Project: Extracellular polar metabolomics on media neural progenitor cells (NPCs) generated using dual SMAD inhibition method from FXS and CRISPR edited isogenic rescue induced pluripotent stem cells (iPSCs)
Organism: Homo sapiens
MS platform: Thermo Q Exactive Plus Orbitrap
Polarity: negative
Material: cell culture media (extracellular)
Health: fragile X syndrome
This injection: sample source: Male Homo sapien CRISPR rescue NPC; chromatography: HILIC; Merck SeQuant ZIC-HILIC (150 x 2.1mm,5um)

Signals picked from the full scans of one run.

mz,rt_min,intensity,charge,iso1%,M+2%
154.086,3.98,8.2e4,-,-,-
153.018,3.98,7.5e4,-,-,-
114.055,4.01,1.1e5,-,-,-
190.931,4.01,1.1e5,-,-,-
206.046,4.01,7.8e4,-,-,-
157.086,4.03,9.8e4,-,-,-
138.986,4.03,8.4e4,-,-,-
126.939,4.03,7.1e4,-,-,-
128.941,4.05,4.4e5,-,-,-
94.003,4.05,2.6e5,-,-,-
84.027,4.05,1.2e5,-,-,-
217.072,4.05,1.0e5,-,-,-
276.019,4.05,9.4e4,-,-,-
175.025,4.05,7.1e4,-,-,-
108.055,4.08,3.7e5,-,-,-
165.077,4.08,2.8e5,-,-,-
127.050,4.08,2.0e5,-,-,-
115.014,4.08,1.7e5,-,-,-
130.938,4.08,1.5e5,-,-,-
171.138,4.08,1.4e5,-,-,-
79.029,4.08,1.2e5,-,-,-
117.045,4.08,1.1e5,-,-,-
141.066,4.08,1.1e5,-,-,-
212.057,4.08,1.1e5,-,-,-
146.046,4.08,9.7e4,-,-,-
76.987,4.08,9.6e4,-,-,-
262.087,4.08,9.5e4,-,-,-
90.026,4.08,8.9e4,-,-,-
197.082,4.08,8.8e4,-,-,-
73.016,4.08,8.5e4,-,-,-
160.070,4.08,8.1e4,-,-,-
126.030,4.08,7.4e4,-,-,-
153.066,4.08,7.1e4,-,-,-
111.044,4.08,6.9e4,-,-,-
250.003,4.08,6.2e4,-,-,-
120.065,4.10,4.1e5,-,-,-
126.055,4.10,1.1e5,-,-,-
125.899,4.10,8.6e4,-,-,-
164.057,4.10,6.4e4,-,-,-
93.008,4.13,8.0e5,-,-,-
